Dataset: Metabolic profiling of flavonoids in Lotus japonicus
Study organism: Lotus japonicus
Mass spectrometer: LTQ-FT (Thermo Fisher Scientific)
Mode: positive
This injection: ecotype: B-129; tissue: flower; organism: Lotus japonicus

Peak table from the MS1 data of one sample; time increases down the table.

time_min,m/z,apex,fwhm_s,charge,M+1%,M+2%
31.52,294.2640,2.9e4,97,-,-,-
31.52,1110.7274,2.2e4,16,-,-,-
31.52,1091.2509,1.9e4,18,1,86,-
31.52,556.6178,1.3e4,21,-,-,-
31.56,1145.1702,1.8e4,21,1,50,-
31.56,565.1032,1.5e4,16,-,-,-
31.56,251.5408,6.5e3,23,-,-,-
31.60,579.1709,2.0e4,12,-,-,-
31.60,473.1056,1.7e4,12,-,-,-
31.60,551.8555,1.6e4,14,-,-,-
31.60,551.3383,6.2e3,90,-,-,-
31.64,260.1129,2.5e4,36,-,-,-
31.64,555.1711,2.2e4,12,-,-,-
31.64,960.2586,1.6e4,9,-,-,-
31.64,865.2389,1.5e4,14,-,-,-
31.64,918.3746,1.2e4,30,-,-,-
31.64,633.1269,1.1e4,18,-,-,-
31.64,381.0356,9.6e3,39,-,-,-
31.64,816.3442,7.7e3,12,-,-,-
31.68,557.1981,3.4e4,12,-,-,-
31.68,482.0918,2.0e4,18,-,-,-
31.68,540.1719,1.4e4,9,-,-,-
31.68,240.0846,8.1e3,12,-,-,-
31.72,863.2227,2.0e4,16,-,-,-
31.72,573.2292,1.6e4,18,-,-,-
31.72,475.2177,1.4e4,25,-,-,-
31.72,394.1498,1.1e4,12,-,-,-
31.72,305.1424,8.1e3,16,-,-,-
31.75,757.2192,2.5e4,18,1,33,-
31.75,376.0319,1.8e4,14,-,-,-
31.75,1175.2572,1.8e4,9,2,155,-
31.79,870.1801,3.3e4,39,2,68,-
31.79,1140.6557,2.5e4,82,1,42,-
31.79,633.1292,2.3e4,25,-,-,-
31.79,378.0307,2.2e4,16,-,-,-
31.79,1275.2346,2.0e4,18,-,-,-
31.79,611.1907,1.7e4,20,-,-,-
31.79,316.5720,1.5e4,27,-,-,-
31.79,306.5828,1.3e4,14,-,-,-
31.79,1110.6667,1.3e4,18,-,-,-
31.79,612.1929,1.2e4,34,-,-,-
31.79,207.1591,9.2e3,27,-,-,-
31.79,813.9950,9.0e3,18,-,-,-
31.79,405.4614,8.4e3,28,-,-,-
31.79,935.1804,8.3e3,18,-,-,-
31.79,281.1684,5.8e3,66,-,-,-
31.83,773.2143,3.2e4,14,1,53,-
31.83,638.1208,1.8e4,16,-,-,-
31.83,204.0539,1.5e4,20,-,-,-
31.83,1259.2708,1.2e4,20,-,-,-
31.83,316.5734,1.1e4,20,-,-,-
31.83,381.0358,9.6e3,20,-,-,-
31.83,414.4394,7.5e3,23,-,-,-
31.83,467.8567,5.4e3,18,-,-,-
31.83,224.5540,4.7e3,9,-,-,-
31.83,408.4934,4.5e3,20,-,-,-
31.83,374.5498,4.5e3,16,-,-,-
31.83,367.5652,3.8e3,16,-,-,-
31.87,621.6496,3.4e4,23,2,62,-
31.87,621.6396,1.8e4,18,2,76,-
31.87,1284.2322,1.4e4,18,-,-,-
31.87,204.0553,1.3e4,18,-,-,-
31.87,819.9862,1.3e4,21,-,-,-
31.87,611.1188,1.2e4,23,-,-,-
31.87,1115.4921,1.2e4,18,2,125,-
31.87,1123.7414,1.2e4,43,-,-,-
31.87,272.1913,1.2e4,45,-,-,-
31.87,642.1176,1.2e4,18,-,-,-
31.87,610.6589,1.1e4,14,-,-,-
31.87,414.4315,7.9e3,18,-,-,-
31.87,281.1731,6.7e3,42,-,-,-
31.87,559.8690,6.1e3,23,-,-,-
31.87,295.2670,5.6e3,18,-,-,-
31.87,812.9683,5.0e3,21,-,-,-
31.91,1219.4349,3.0e4,27,1,69,-
31.91,895.3495,1.9e4,14,-,-,-
31.91,649.1171,1.3e4,37,-,-,-
31.91,1276.2370,1.1e4,18,-,-,-
31.91,467.6057,8.9e3,14,-,-,-
31.91,932.3907,8.5e3,32,-,-,-
31.91,814.9657,7.0e3,11,-,-,-
31.91,935.6833,6.8e3,11,-,-,-
31.91,407.4953,6.5e3,11,-,-,-
31.91,267.2361,6.4e3,23,-,-,-
31.91,281.1701,6.1e3,66,-,-,-
31.91,630.1208,5.8e3,16,-,-,-
31.91,405.7089,5.3e3,53,-,-,-
31.94,374.5650,2.3e4,83,3,68,-
31.98,657.1667,2.5e4,14,-,-,-
31.98,260.1128,2.4e4,19,-,-,-
31.98,249.2039,1.2e4,25,-,-,-
31.98,316.5694,6.8e3,39,-,-,-
31.98,280.9171,6.3e3,77,-,-,-
31.98,613.1436,6.1e3,19,-,-,-
32.02,821.2110,1.7e4,14,-,-,-
32.02,414.4344,1.0e4,16,-,-,-
32.02,1221.4397,9.6e3,20,-,-,-
32.02,405.2027,6.6e3,75,-,-,-
32.06,366.0843,1.4e4,21,-,-,-
32.06,875.9038,9.2e3,20,-,-,-
